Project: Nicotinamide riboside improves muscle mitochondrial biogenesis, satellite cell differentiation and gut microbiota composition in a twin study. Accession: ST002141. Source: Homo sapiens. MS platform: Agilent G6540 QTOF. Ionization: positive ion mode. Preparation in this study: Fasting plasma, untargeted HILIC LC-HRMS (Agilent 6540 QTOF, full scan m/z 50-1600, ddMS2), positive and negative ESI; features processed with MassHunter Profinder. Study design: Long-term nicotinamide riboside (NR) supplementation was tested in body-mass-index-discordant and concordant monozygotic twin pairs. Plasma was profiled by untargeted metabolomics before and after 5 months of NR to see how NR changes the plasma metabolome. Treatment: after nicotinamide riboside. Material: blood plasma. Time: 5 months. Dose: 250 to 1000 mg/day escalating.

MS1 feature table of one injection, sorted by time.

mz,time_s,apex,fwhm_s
250.177,295,1.1e3,16
144.102,295,1.0e3,5
974.816,295,7.3e2,4
354.893,295,4.9e2,9
692.835,296,9.9e2,9
556.858,296,9.2e2,12
676.861,296,4.8e2,6
422.880,296,4.5e2,10
322.284,296,4.0e2,12
114.055,296,4.0e2,13
424.362,296,1.3e3,24
496.419,296,1.3e3,9
105.954,296,1.0e3,14
540.446,296,9.4e2,42
556.441,296,9.3e2,47
237.170,296,7.8e2,8
168.124,296,6.6e2,4
558.855,296,4.8e2,10
242.222,296,4.0e2,26
360.322,297,7.6e2,16
218.919,297,7.3e2,9
157.170,297,5.1e2,5
526.430,298,1.9e3,129
488.870,298,1.2e3,7
181.169,298,6.0e2,2
227.172,298,5.5e2,15
626.840,298,4.1e2,9
139.122,298,1.3e3,8
352.897,298,9.7e2,11
122.055,298,4.6e2,13
376.316,298,4.2e2,6
156.041,298,3.9e2,4
682.801,298,3.9e2,5
339.345,299,8.6e2,10
143.117,299,7.6e2,19
251.182,299,6.6e2,10
308.293,299,6.0e2,13
226.160,299,5.9e2,4
193.141,299,4.9e2,5
394.352,299,2.3e3,106
216.922,299,2.0e3,9
413.265,299,1.2e3,15
420.883,299,1.2e3,7
584.470,299,6.3e2,35
453.395,299,5.4e2,21
614.815,299,4.5e2,9
175.107,299,4.3e2,6
284.909,300,7.5e2,5
707.488,300,6.5e2,9
409.370,300,5.9e2,30
546.827,300,4.0e2,3
199.130,301,4.4e2,4
196.124,301,5.6e2,7
370.957,301,5.6e2,4
425.365,301,4.1e2,16
59.060,301,4.0e2,12
483.407,302,1.1e3,21
270.958,302,8.5e2,6
223.154,302,8.4e2,10
538.981,302,7.4e2,4
234.983,302,7.0e2,7
460.966,302,6.9e2,4
326.993,302,6.2e2,4
295.207,302,4.9e2,9
497.424,302,4.4e2,11
428.383,302,3.8e2,7
259.005,302,1.9e3,4
178.086,302,1.9e3,2
512.414,302,1.4e3,46
615.484,302,5.3e2,26
125.032,302,4.9e2,15
571.037,303,1.4e3,2
396.037,303,1.2e3,2
1163.051,303,1.0e3,2
193.143,303,5.6e2,23
661.003,303,4.4e2,2
289.292,303,4.0e2,13
348.973,304,1.4e3,7
370.058,304,7.2e2,4
378.330,304,4.2e2,6
157.133,304,4.1e2,21
241.155,304,1.7e3,25
168.123,304,7.1e2,12
484.946,304,4.4e2,5
204.125,304,4.3e2,10
153.138,304,4.2e2,6
198.097,304,4.1e2,4
382.378,305,9.3e2,13
158.067,305,8.5e2,4
215.137,305,7.1e2,5
142.097,305,6.5e2,26
362.927,305,6.2e2,3
180.049,306,1.8e3,5
216.922,306,1.1e3,10
226.158,306,6.6e2,20
537.533,306,6.3e2,20
266.174,306,6.3e2,6
195.185,306,4.7e2,7
141.066,306,4.5e2,7
210.160,306,4.3e2,12
352.895,306,4.3e2,3
196.024,306,3.9e2,4
363.308,306,3.9e2,7
140.068,307,1.6e3,4
359.123,307,1.3e3,6
364.339,307,1.0e3,13
439.381,307,8.9e2,20
309.225,307,4.1e2,11
554.264,307,2.2e3,2
568.302,307,1.3e3,2
55.054,307,1.3e3,3
386.121,307,6.1e2,7
384.343,307,4.6e2,17
60.080,308,1.3e3,4
103.039,308,1.3e3,3
200.067,308,8.9e2,2
294.938,308,8.9e2,7
284.909,308,6.9e2,8
628.494,308,4.7e2,21
599.231,308,4.4e2,3
457.157,308,4.2e2,4
408.178,308,3.8e2,13
296.008,309,2.2e3,3
228.020,309,1.8e3,4
217.992,309,1.2e3,2
125.020,309,9.0e2,3
144.102,309,5.7e2,7
644.491,309,4.5e2,9
334.136,309,4.4e2,5
501.196,309,3.9e2,3
102.090,309,3.9e2,2
430.160,309,1.9e3,5
154.026,309,1.7e3,3
82.944,309,5.7e2,7
513.416,309,4.7e2,26
923.018,309,4.1e2,10
156.113,310,4.8e2,9
288.087,310,4.6e2,5
707.491,310,7.2e2,7
158.091,310,4.9e2,3
685.437,310,4.5e2,6
322.284,310,4.1e2,7
172.106,310,3.8e2,12
119.016,311,1.6e3,3
146.081,311,6.0e2,4
237.232,311,5.7e2,4
136.043,312,1.2e3,3
362.924,312,5.0e2,12
663.450,312,7.0e2,16
308.293,312,6.5e2,9
215.139,313,9.5e2,5
679.502,313,4.3e2,7
384.348,313,4.3e2,10
130.086,313,2.2e3,3
391.340,313,4.4e2,27
672.520,313,4.1e2,9
222.112,314,9.7e2,19
901.054,314,6.1e2,5
145.984,314,4.5e2,23
425.362,314,4.4e2,4
438.379,315,2.3e3,160
284.294,315,1.1e3,7
193.145,315,7.2e2,7
208.133,315,6.3e2,24
378.325,315,6.2e2,7
251.184,316,7.6e2,17
227.175,316,7.2e2,20
193.141,316,6.3e2,8
265.117,316,5.8e2,17
250.178,317,8.5e2,18
237.168,317,8.5e2,17
210.160,317,4.5e2,5
322.283,318,5.8e2,15
407.326,318,5.1e2,7
212.143,318,8.3e2,4
223.155,318,7.0e2,12
243.287,318,6.4e2,7
173.129,318,5.2e2,4
330.098,318,4.8e2,7
288.085,318,4.4e2,4
125.032,318,4.3e2,6
156.948,318,4.3e2,8
472.168,319,6.0e2,16
226.189,319,5.8e2,9
156.112,319,5.2e2,5
457.161,319,4.9e2,13
469.391,319,4.7e2,14
311.312,319,4.2e2,9
130.159,320,2.0e3,38
147.045,320,7.9e2,2
572.235,320,6.3e2,4
284.003,320,4.7e2,3
670.274,320,4.2e2,3
501.198,320,1.6e3,18
416.146,320,1.6e3,4
376.300,320,1.2e3,15
119.050,320,1.1e3,3
599.235,320,1.1e3,3
266.173,320,9.8e2,19
222.036,320,9.7e2,3
